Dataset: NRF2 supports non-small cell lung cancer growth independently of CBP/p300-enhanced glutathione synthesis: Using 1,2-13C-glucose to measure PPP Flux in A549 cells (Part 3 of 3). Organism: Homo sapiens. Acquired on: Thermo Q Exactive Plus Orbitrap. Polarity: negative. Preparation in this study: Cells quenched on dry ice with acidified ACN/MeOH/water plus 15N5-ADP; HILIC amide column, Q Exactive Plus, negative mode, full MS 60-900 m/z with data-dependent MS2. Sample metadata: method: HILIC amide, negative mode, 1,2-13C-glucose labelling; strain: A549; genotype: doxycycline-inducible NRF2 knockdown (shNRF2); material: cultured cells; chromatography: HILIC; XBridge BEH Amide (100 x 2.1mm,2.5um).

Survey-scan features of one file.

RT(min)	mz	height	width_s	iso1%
3.71	312.130	5.8e5	3	17
3.71	131.034	4.8e5	5	-
3.71	324.914	3.8e5	9	-
3.71	308.940	3.6e5	8	-
3.71	134.046	3.6e6	1	-
3.71	88.003	2.0e6	2	-
3.71	116.927	1.2e6	2	-
3.71	212.023	5.7e5	2	-
3.71	257.079	4.8e5	2	-
3.71	102.018	3.7e5	2	-
3.72	114.935	2.7e6	8	3
3.72	371.149	9.1e5	3	21
3.72	115.039	7.5e5	18	13
3.72	179.047	4.6e5	3	-
3.72	373.156	4.2e5	3	-
3.72	74.023	1.2e6	1	-
3.73	121.041	3.7e6	3	5
3.73	129.055	7.0e5	15	-
3.73	369.152	6.2e5	2	19
3.73	217.083	3.4e5	3	-
3.74	330.114	3.9e6	4	11
3.74	116.034	2.9e6	2	6
3.74	61.017	2.5e6	4	-
3.74	328.107	2.0e6	4	12
3.74	328.116	1.8e6	2	13
3.74	74.023	1.6e6	2	-
3.74	98.024	1.6e6	2	9
3.74	331.055	1.3e6	2	19
3.74	326.109	1.0e6	2	19
3.74	228.049	9.9e5	2	10
3.74	104.034	6.7e5	2	-
3.74	315.081	5.4e5	2	-
3.74	84.044	4.5e5	2	-
3.74	134.046	3.9e6	1	-
3.74	230.007	1.5e6	3	10
3.74	214.033	1.3e6	3	9
3.74	244.023	9.0e5	2	12
3.74	333.062	4.3e5	2	-
3.74	320.092	3.9e5	4	22
3.75	116.070	1.4e6	1	-
3.75	317.079	4.7e5	2	-
3.75	240.952	3.7e5	8	-
3.75	150.039	6.2e5	5	-
3.76	232.005	1.8e6	6	-
3.76	246.021	1.1e6	5	-
3.76	112.050	4.4e5	11	-
3.76	216.031	1.4e6	5	-
3.76	119.034	9.3e5	2	-
3.76	230.047	7.6e5	6	10
3.77	116.071	2.6e6	2	-
3.78	112.984	5.3e6	4	-
3.78	134.046	5.0e6	2	-
3.78	168.989	3.4e6	7	-
3.78	65.013	1.7e6	6	-
3.78	184.097	4.7e5	5	-
3.78	61.987	5.2e5	5	-
3.78	143.070	4.6e5	15	-
3.78	172.957	3.8e5	6	-
3.80	168.989	3.5e6	6	-
3.80	119.034	1.1e6	1	-
3.80	123.901	6.5e5	5	-
3.80	135.050	5.7e5	10	-
3.80	135.970	3.9e5	4	-
3.81	196.022	2.1e6	2	8
3.81	211.996	1.7e6	2	12
3.81	210.038	1.3e6	2	11
3.81	119.016	8.7e5	7	-
3.81	295.034	6.5e5	1	-
3.81	224.978	4.8e5	8	-
3.81	65.013	2.0e6	4	3
3.81	226.012	1.4e6	2	9
3.82	114.935	2.0e6	2	-
3.82	338.929	6.7e5	8	-
3.82	352.945	5.1e5	5	-
3.82	238.994	5.0e5	6	-
3.82	322.955	4.4e5	7	-
3.82	158.994	3.7e5	6	-
3.82	336.971	3.5e5	5	-
3.83	158.988	2.8e6	7	-
3.83	229.084	2.7e6	2	-
3.83	267.082	1.0e6	1	-
3.83	254.968	5.2e5	4	-
3.83	265.075	4.7e5	2	-
3.83	243.099	4.6e5	1	-
3.83	312.121	4.9e6	2	11
3.83	148.043	4.0e6	2	5
3.83	300.158	3.3e6	1	-
3.83	332.130	3.1e6	1	-
3.83	212.979	1.4e6	13	-
3.83	227.077	9.7e5	1	-
3.83	298.151	9.5e5	1	-
3.83	291.006	8.1e5	1	-
3.83	330.123	8.0e5	1	-
3.83	165.067	7.1e5	2	-
3.83	157.086	3.9e5	14	-
3.83	314.173	3.6e5	1	-
3.83	273.110	3.7e6	1	7
3.83	146.081	3.6e6	1	-
3.83	310.114	1.7e6	2	-
3.83	275.117	1.6e6	1	-
